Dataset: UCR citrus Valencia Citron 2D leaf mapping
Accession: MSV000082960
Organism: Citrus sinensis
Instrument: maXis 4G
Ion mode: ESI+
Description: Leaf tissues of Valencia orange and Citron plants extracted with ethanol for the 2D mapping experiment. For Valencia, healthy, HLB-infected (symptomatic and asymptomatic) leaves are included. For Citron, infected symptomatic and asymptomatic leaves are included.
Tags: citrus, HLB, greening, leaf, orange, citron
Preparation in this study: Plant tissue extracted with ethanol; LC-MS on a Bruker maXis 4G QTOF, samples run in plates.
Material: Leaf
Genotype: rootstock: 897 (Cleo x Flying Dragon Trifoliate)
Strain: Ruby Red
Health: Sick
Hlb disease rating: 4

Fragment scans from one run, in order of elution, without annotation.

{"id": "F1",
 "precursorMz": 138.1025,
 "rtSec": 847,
 "MZ": [138.103, 110.069],
 "intensity": [100, 6]}

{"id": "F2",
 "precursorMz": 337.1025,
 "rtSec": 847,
 "MZ": [337.105, 335.211, 319.147, 313.052, 299.122, 279.088, 268.962, 253.998, 252.875, 215.132, 208.910, 205.872, 198.998, 167.920, 158.967, 147.893, 135.002, 132.985, 82.941, 80.946],
 "intensity": [100, 10, 8, 8, 7, 7, 7, 9, 9, 7, 12, 10, 8, 8, 8, 9, 10, 11, 4, 8]}

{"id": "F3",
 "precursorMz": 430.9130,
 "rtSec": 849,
 "MZ": [430.912, 429.294, 428.231, 416.261, 388.860, 368.965, 362.916, 320.863, 296.857, 252.880, 231.047, 227.954, 227.137, 226.949, 220.116, 216.912, 215.999, 202.053, 198.956, 193.968, 190.961, 184.888, 175.013, 159.947, 158.964, 148.925, 130.967, 90.975],
 "intensity": [6, 10, 8, 8, 7, 7, 6, 13, 10, 7, 8, 14, 9, 100, 7, 11, 7, 7, 6, 9, 6, 18, 6, 9, 41, 6, 6, 26]}

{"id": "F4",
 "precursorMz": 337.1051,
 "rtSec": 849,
 "MZ": [337.105, 296.335, 289.871, 271.057, 269.001, 268.963, 265.180, 184.881, 99.119],
 "intensity": [100, 14, 6, 9, 16, 7, 6, 5, 11]}

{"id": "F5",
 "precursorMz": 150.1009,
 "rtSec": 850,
 "MZ": [150.100, 133.078, 109.077, 108.058, 82.945, 80.947, 80.933],
 "intensity": [100, 30, 8, 10, 25, 25, 13]}

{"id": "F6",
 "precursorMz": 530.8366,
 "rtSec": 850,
 "MZ": [494.777, 483.771, 471.782, 395.809, 394.876, 363.107, 362.927, 331.169, 298.966, 298.822, 296.836, 295.940, 284.782, 282.284, 274.813, 265.971, 226.953, 224.020, 216.917, 206.074, 196.864, 195.138, 190.903, 185.889, 166.981, 158.963, 155.004, 90.976],
 "intensity": [12, 6, 5, 7, 6, 6, 14, 7, 5, 6, 7, 6, 5, 6, 6, 5, 100, 6, 7, 7, 6, 5, 6, 7, 8, 36, 5, 19]}

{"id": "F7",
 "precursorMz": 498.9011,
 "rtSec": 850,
 "MZ": [450.066, 437.022, 433.016, 429.752, 409.788, 406.115, 388.841, 362.925, 354.977, 338.862, 328.977, 322.035, 296.860, 294.940, 284.944, 232.916, 227.952, 226.951, 226.910, 223.091, 185.897, 158.964, 140.978, 115.964, 107.970, 90.973, 82.945, 80.948],
 "intensity": [7, 7, 6, 6, 7, 6, 7, 24, 6, 6, 8, 6, 6, 12, 7, 6, 6, 100, 6, 8, 7, 38, 6, 6, 8, 13, 7, 7]}

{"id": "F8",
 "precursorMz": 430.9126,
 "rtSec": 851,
 "MZ": [429.361, 429.313, 429.279, 429.247, 428.221, 388.858, 374.240, 365.019, 362.924, 320.871, 296.861, 296.008, 294.943, 255.055, 252.875, 244.868, 228.958, 226.950, 225.905, 216.911, 206.897, 203.901, 184.892, 158.964, 132.000, 111.973, 107.966, 90.977],
 "intensity": [8, 6, 10, 8, 15, 7, 7, 9, 17, 5, 7, 7, 14, 6, 8, 7, 5, 100, 6, 6, 5, 6, 5, 22, 9, 6, 7, 30]}

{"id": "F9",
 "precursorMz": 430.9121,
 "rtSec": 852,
 "MZ": [429.378, 429.273, 428.731, 428.229, 428.195, 366.956, 365.024, 362.928, 362.835, 326.873, 296.864, 295.158, 294.931, 294.895, 227.954, 226.950, 206.888, 196.988, 196.021, 184.902, 178.004, 160.966, 158.965, 135.972, 134.999, 116.106, 90.976, 82.952],
 "intensity": [5, 3, 12, 7, 4, 4, 4, 10, 5, 3, 4, 4, 6, 4, 5, 100, 4, 3, 4, 5, 3, 3, 26, 4, 3, 4, 13, 8]}

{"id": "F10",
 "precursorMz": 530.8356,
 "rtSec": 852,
 "MZ": [528.653, 528.433, 512.235, 482.913, 446.972, 442.966, 420.793, 394.021, 381.798, 366.799, 362.103, 330.978, 309.945, 308.692, 298.863, 279.080, 262.013, 256.062, 253.877, 227.953, 226.952, 221.100, 216.918, 209.079, 158.965, 124.915, 91.978, 90.975],
 "intensity": [13, 8, 10, 6, 10, 5, 5, 7, 8, 6, 5, 5, 8, 9, 5, 5, 7, 6, 7, 6, 100, 6, 6, 5, 42, 6, 7, 28]}

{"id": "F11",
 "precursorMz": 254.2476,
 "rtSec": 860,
 "MZ": [254.250, 238.137, 228.126, 226.970, 226.101, 213.948, 213.239, 212.231, 196.088, 195.212, 189.081, 188.935, 186.110, 184.980, 184.889, 184.866, 171.021, 167.047],
 "intensity": [100, 5, 11, 10, 7, 4, 7, 16, 8, 17, 10, 7, 5, 5, 9, 5, 11, 5]}

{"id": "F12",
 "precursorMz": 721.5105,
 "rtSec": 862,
 "MZ": [721.507, 686.441, 685.440, 685.379, 664.458, 663.459, 645.265, 632.887, 599.488, 598.479, 597.482, 584.795, 577.513, 576.501, 575.515, 516.958, 447.907, 440.205, 420.873, 419.004, 382.845, 375.111, 341.401, 284.909, 226.950, 158.957, 148.997, 90.980],
 "intensity": [97, 16, 100, 5, 10, 13, 5, 5, 5, 5, 5, 6, 5, 8, 30, 5, 6, 5, 9, 5, 6, 6, 7, 5, 10, 5, 16, 6]}

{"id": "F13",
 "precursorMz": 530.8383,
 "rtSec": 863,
 "MZ": [514.342, 462.990, 461.759, 422.888, 418.776, 405.831, 362.930, 360.989, 359.972, 338.957, 329.902, 317.106, 316.798, 259.126, 257.003, 256.847, 238.904, 227.951, 226.951, 221.035, 217.931, 202.986, 184.892, 158.965, 158.932, 152.067, 129.027, 90.977],
 "intensity": [6, 4, 4, 3, 4, 3, 4, 5, 5, 5, 4, 3, 6, 5, 6, 5, 3, 8, 100, 4, 4, 5, 3, 22, 5, 5, 5, 16]}

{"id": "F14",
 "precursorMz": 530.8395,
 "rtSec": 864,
 "MZ": [530.836, 528.284, 489.791, 462.862, 428.382, 426.796, 418.345, 407.211, 405.018, 362.935, 359.785, 359.122, 344.151, 327.177, 326.873, 324.814, 308.814, 298.809, 296.834, 243.933, 227.103, 226.950, 222.070, 216.926, 158.962, 132.987, 91.984, 90.977],
 "intensity": [7, 6, 5, 6, 7, 11, 5, 7, 7, 10, 5, 7, 7, 6, 7, 5, 6, 8, 6, 8, 11, 100, 5, 5, 37, 4, 6, 27]}

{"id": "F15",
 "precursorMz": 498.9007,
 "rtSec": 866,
 "MZ": [480.016, 456.986, 453.844, 442.808, 434.888, 432.902, 430.904, 417.745, 364.996, 362.933, 348.056, 334.851, 322.858, 294.950, 292.958, 282.946, 252.870, 240.969, 228.873, 226.950, 226.913, 216.926, 208.014, 184.888, 158.963, 145.087, 90.976, 80.947],
 "intensity": [9, 8, 10, 8, 9, 8, 23, 10, 14, 50, 8, 8, 9, 9, 8, 10, 12, 8, 8, 100, 11, 9, 11, 22, 85, 11, 19, 14]}

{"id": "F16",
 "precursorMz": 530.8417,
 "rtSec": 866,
 "MZ": [528.950, 528.281, 510.362, 488.992, 486.311, 447.967, 435.921, 417.774, 416.852, 362.923, 361.232, 323.848, 300.883, 294.926, 294.085, 286.831, 279.986, 270.956, 259.919, 243.001, 226.950, 218.917, 216.981, 173.000, 158.966, 150.999, 133.085, 90.975],
 "intensity": [6, 11, 5, 5, 4, 5, 7, 5, 5, 17, 8, 4, 4, 5, 4, 6, 5, 4, 6, 4, 100, 4, 5, 4, 28, 5, 6, 12]}

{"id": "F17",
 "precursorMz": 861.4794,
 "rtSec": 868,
 "MZ": [861.481, 859.209, 857.601, 787.714, 696.975, 639.505, 631.783, 625.224, 617.162, 606.239, 605.236, 605.165, 584.254, 583.253, 492.744, 488.905, 420.829, 357.242, 337.286, 329.029, 323.192, 301.211, 288.992, 286.971, 270.985, 226.950, 155.890, 126.069],
 "intensity": [100, 2, 2, 2, 2, 4, 2, 3, 2, 6, 15, 2, 3, 12, 3, 2, 2, 2, 2, 8, 5, 4, 3, 2, 9, 3, 2, 2]}

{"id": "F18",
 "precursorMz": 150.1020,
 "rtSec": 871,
 "MZ": [150.101, 148.071, 136.106, 135.088, 133.075, 122.073, 82.944, 80.947],
 "intensity": [100, 10, 14, 9, 7, 13, 22, 44]}

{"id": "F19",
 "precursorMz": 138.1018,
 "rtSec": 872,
 "MZ": [138.103, 97.077],
 "intensity": [100, 6]}

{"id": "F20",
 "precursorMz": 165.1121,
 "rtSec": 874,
 "MZ": [165.110, 150.092, 149.084, 148.087, 148.068, 147.090, 143.997, 135.165, 125.083, 124.083, 123.088, 84.051, 83.059],
 "intensity": [100, 5, 12, 7, 6, 5, 4, 3, 21, 5, 15, 9, 27]}

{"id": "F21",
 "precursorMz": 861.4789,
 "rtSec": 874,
 "MZ": [861.478, 858.578, 794.933, 728.772, 728.742, 705.754, 660.804, 624.858, 606.248, 605.238, 604.523, 587.220, 584.252, 583.256, 481.319, 450.083, 449.662, 434.897, 370.881, 367.980, 329.031, 323.202, 270.983, 252.875, 226.952, 120.992, 120.973, 90.975],
 "intensity": [100, 2, 2, 2, 2, 2, 2, 3, 2, 17, 2, 2, 4, 15, 3, 2, 2, 2, 2, 2, 5, 2, 4, 2, 5, 2, 2, 3]}

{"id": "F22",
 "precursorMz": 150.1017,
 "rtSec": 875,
 "MZ": [150.100, 135.089, 134.957, 134.071, 133.077, 124.064, 111.067, 110.084, 109.074, 83.060, 80.948],
 "intensity": [100, 5, 8, 10, 21, 4, 8, 7, 7, 5, 11]}

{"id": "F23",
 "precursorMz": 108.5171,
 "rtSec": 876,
 "MZ": [108.080],
 "intensity": [100]}

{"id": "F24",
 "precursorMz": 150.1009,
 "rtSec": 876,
 "MZ": [150.101, 133.053, 132.073, 122.085, 111.091, 92.060],
 "intensity": [100, 8, 7, 6, 4, 12]}

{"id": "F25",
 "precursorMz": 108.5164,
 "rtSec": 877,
 "MZ": [98.009, 83.061],
 "intensity": [65, 100]}

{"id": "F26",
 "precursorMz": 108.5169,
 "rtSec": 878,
 "MZ": [88.001],
 "intensity": [100]}

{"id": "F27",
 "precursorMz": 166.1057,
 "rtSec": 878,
 "MZ": [166.106, 148.084, 148.067, 138.111, 127.078, 125.086, 124.087, 123.085, 109.050, 84.961],
 "intensity": [100, 32, 17, 17, 17, 31, 38, 30, 21, 29]}

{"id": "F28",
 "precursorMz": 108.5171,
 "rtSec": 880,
 "MZ": [106.013, 103.014, 100.953, 100.013, 98.953, 98.013, 97.949, 97.008, 96.010, 88.999, 87.002],
 "intensity": [22, 8, 11, 9, 10, 100, 10, 36, 48, 12, 7]}

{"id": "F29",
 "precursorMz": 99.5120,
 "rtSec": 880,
 "MZ": [98.007, 97.009, 94.943, 92.931, 90.947, 89.002, 88.005, 87.007, 83.997, 79.997, 78.999, 74.938],
 "intensity": [16, 100, 2, 2, 2, 11, 44, 2, 7, 2, 6, 4]}

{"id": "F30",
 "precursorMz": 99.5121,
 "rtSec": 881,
 "MZ": [98.007, 97.009, 96.009, 94.943, 92.948, 89.000, 88.036, 88.004, 87.005, 83.996, 80.000, 79.000],
 "intensity": [22, 100, 4, 2, 3, 7, 2, 34, 6, 4, 2, 4]}

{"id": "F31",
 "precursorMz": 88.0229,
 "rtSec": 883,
 "MZ": [86.008, 77.998],
 "intensity": [100, 71]}

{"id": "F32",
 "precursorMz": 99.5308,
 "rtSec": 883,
 "MZ": [98.007, 97.010, 96.009, 90.946, 90.009, 89.006, 88.022, 88.002, 87.004, 78.999, 77.999],
 "intensity": [10, 100, 79, 15, 8, 10, 5, 26, 74, 4, 4]}

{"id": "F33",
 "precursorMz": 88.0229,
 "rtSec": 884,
 "MZ": [86.505, 86.006, 77.997],
 "intensity": [54, 100, 92]}

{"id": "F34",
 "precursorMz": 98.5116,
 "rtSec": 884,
 "MZ": [97.010, 96.993, 96.009, 95.052, 95.031, 95.015, 90.950, 88.021, 88.002, 87.089, 87.004, 86.007, 77.997, 74.935],
 "intensity": [17, 3, 100, 5, 6, 3, 6, 4, 3, 4, 88, 4, 8, 3]}

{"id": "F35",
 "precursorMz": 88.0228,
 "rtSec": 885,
 "MZ": [86.026, 84.008, 77.998],
 "intensity": [46, 70, 100]}

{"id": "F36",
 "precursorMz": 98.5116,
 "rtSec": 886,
 "MZ": [97.008, 96.009, 95.914, 95.013, 90.945, 89.962, 87.003, 86.008, 83.120, 82.962, 82.933, 77.999],
 "intensity": [4, 93, 3, 3, 9, 2, 100, 5, 2, 2, 2, 7]}

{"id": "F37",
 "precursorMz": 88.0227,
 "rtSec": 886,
 "MZ": [86.046, 86.006, 77.999],
 "intensity": [22, 100, 94]}

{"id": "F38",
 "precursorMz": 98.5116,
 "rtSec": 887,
 "MZ": [97.009, 96.009, 95.012, 90.947, 88.023, 88.004, 87.003, 86.008, 77.999],
 "intensity": [4, 86, 3, 7, 3, 1, 100, 6, 6]}

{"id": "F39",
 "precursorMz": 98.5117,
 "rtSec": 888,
 "MZ": [97.009, 96.980, 96.009, 95.962, 95.938, 95.012, 90.947, 88.024, 87.004, 86.006],
 "intensity": [5, 2, 100, 1, 1, 6, 7, 2, 94, 5]}

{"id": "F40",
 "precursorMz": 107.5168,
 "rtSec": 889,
 "MZ": [104.016, 97.006, 96.008, 95.012, 90.945, 88.931, 86.100, 86.006, 77.996],
 "intensity": [11, 14, 14, 31, 6, 9, 3, 100, 12]}

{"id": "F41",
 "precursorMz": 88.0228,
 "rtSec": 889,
 "MZ": [86.007, 85.986, 84.033, 83.999, 82.997, 77.990],
 "intensity": [100, 10, 11, 12, 12, 12]}

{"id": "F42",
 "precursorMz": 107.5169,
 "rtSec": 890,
 "MZ": [105.020, 98.011, 96.010, 95.012, 88.958, 87.997, 87.035, 86.028, 86.006, 85.944, 85.900, 78.996],
 "intensity": [14, 13, 65, 91, 20, 15, 15, 14, 100, 19, 17, 7]}

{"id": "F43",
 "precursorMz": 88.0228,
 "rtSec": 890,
 "MZ": [88.025, 86.007, 77.998],
 "intensity": [41, 100, 51]}

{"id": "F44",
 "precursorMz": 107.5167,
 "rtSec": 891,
 "MZ": [104.017, 101.946, 100.935, 100.875, 98.953, 98.015, 97.955, 96.008, 95.033, 95.012, 90.946, 88.952, 87.006, 86.006, 78.994, 77.998, 76.995],
 "intensity": [26, 7, 4, 3, 11, 29, 5, 23, 8, 45, 8, 10, 26, 100, 9, 8, 9]}

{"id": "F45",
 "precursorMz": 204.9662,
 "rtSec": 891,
 "MZ": [204.966, 199.044, 197.940, 192.037, 186.955, 186.063, 185.061, 178.968, 176.125, 172.018, 165.923, 160.047, 160.016, 156.974, 150.947, 148.081, 145.929, 134.960, 128.948, 126.971, 124.967, 114.972, 102.968, 92.949],
 "intensity": [25, 6, 11, 100, 11, 11, 37, 6, 6, 10, 7, 5, 17, 6, 5, 10, 8, 7, 11, 10, 7, 19, 9, 6]}

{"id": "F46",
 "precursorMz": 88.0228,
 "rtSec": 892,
 "MZ": [86.007, 77.998],
 "intensity": [97, 100]}

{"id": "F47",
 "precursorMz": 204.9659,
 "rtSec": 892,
 "MZ": [204.965, 199.041, 195.979, 192.041, 191.813, 186.954, 185.057, 182.785, 181.949, 180.950, 180.008, 179.955, 175.039, 174.988, 172.057, 169.017, 165.071, 163.942, 160.017, 144.000, 131.974, 128.948, 119.952, 118.972, 118.944, 115.052, 114.973, 105.936],
 "intensity": [18, 9, 12, 100, 13, 19, 11, 11, 22, 13, 11, 11, 9, 11, 15, 19, 13, 25, 25, 10, 10, 20, 9, 10, 15, 11, 48, 11]}

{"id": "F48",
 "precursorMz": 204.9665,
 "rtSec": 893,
 "MZ": [200.085, 198.058, 197.946, 193.040, 192.040, 192.016, 191.059, 187.058, 187.034, 186.950, 185.062, 183.033, 179.047, 172.024, 169.043, 160.932, 160.017, 159.997, 158.913, 156.934, 148.017, 146.956, 144.058, 128.950, 123.145, 121.027, 114.969, 108.954],
 "intensity": [17, 18, 17, 17, 100, 20, 16, 16, 14, 17, 26, 29, 15, 46, 15, 15, 13, 14, 15, 16, 14, 15, 15, 34, 23, 15, 14, 15]}

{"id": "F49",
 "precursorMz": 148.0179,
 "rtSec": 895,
 "MZ": [132.001, 130.975, 130.964, 130.006, 128.952, 124.974, 124.015, 123.964, 122.963, 121.963, 120.975, 115.973, 114.969, 113.963, 112.955, 108.956, 85.944],
 "intensity": [11, 13, 10, 9, 18, 11, 40, 100, 12, 12, 15, 9, 7, 39, 6, 9, 6]}

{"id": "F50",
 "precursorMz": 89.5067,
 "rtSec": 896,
 "MZ": [88.004, 87.085, 87.039, 87.004, 86.944, 86.006, 85.867, 78.995, 78.000],
 "intensity": [1, 1, 2, 100, 1, 5, 1, 2, 7]}

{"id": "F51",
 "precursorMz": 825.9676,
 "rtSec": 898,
 "MZ": [825.968, 822.024, 789.546, 778.241, 767.526, 763.762, 746.245, 738.568, 734.286, 721.242, 678.568, 675.964, 637.287, 586.948, 583.923, 563.966, 517.936, 449.920, 436.893, 427.909, 419.941, 374.906, 358.887, 357.913, 349.939, 266.991, 247.941, 84.079],
 "intensity": [100, 20, 15, 11, 17, 14, 12, 17, 12, 20, 17, 11, 21, 11, 12, 10, 11, 12, 10, 9, 14, 9, 10, 11, 13, 9, 12, 11]}

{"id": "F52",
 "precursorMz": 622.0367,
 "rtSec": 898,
 "MZ": [585.074, 581.678, 564.346, 561.771, 560.367, 546.041, 532.226, 525.167, 506.999, 476.013, 466.757, 465.677, 393.975, 351.961, 349.956, 336.948, 331.953, 331.917, 291.925, 285.950, 274.928, 268.952, 267.937, 247.933, 245.939, 225.968, 167.940, 159.968],
 "intensity": [52, 40, 46, 32, 46, 63, 40, 32, 52, 49, 40, 32, 32, 40, 48, 38, 49, 51, 32, 33, 100, 40, 51, 32, 38, 35, 38, 40]}

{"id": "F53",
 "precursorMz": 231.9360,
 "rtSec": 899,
 "MZ": [230.089, 226.962, 216.857, 216.114, 214.897, 213.059, 212.032, 211.923, 209.951, 208.027, 207.070, 206.967, 204.946, 190.931, 188.963, 188.077, 188.043, 176.041, 175.031, 167.949, 167.916, 160.916, 158.067, 156.064, 152.062, 114.968, 106.043, 91.052],
 "intensity": [100, 12, 7, 10, 10, 9, 7, 12, 7, 9, 7, 9, 13, 10, 8, 7, 8, 7, 15, 6, 7, 10, 14, 9, 8, 7, 8, 14]}

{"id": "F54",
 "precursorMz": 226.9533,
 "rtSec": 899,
 "MZ": [226.955, 204.968, 202.982, 186.955, 185.971, 185.058, 184.966, 181.951, 175.035, 174.982, 171.042, 163.939, 160.970, 159.966, 157.066, 155.053, 146.960, 145.931, 144.055, 143.958, 131.051, 128.950, 124.954, 115.052, 114.969, 107.951, 91.051, 74.955],
 "intensity": [24, 66, 19, 39, 16, 26, 40, 100, 23, 19, 17, 98, 18, 17, 31, 24, 22, 29, 29, 17, 24, 27, 19, 19, 41, 21, 21, 17]}
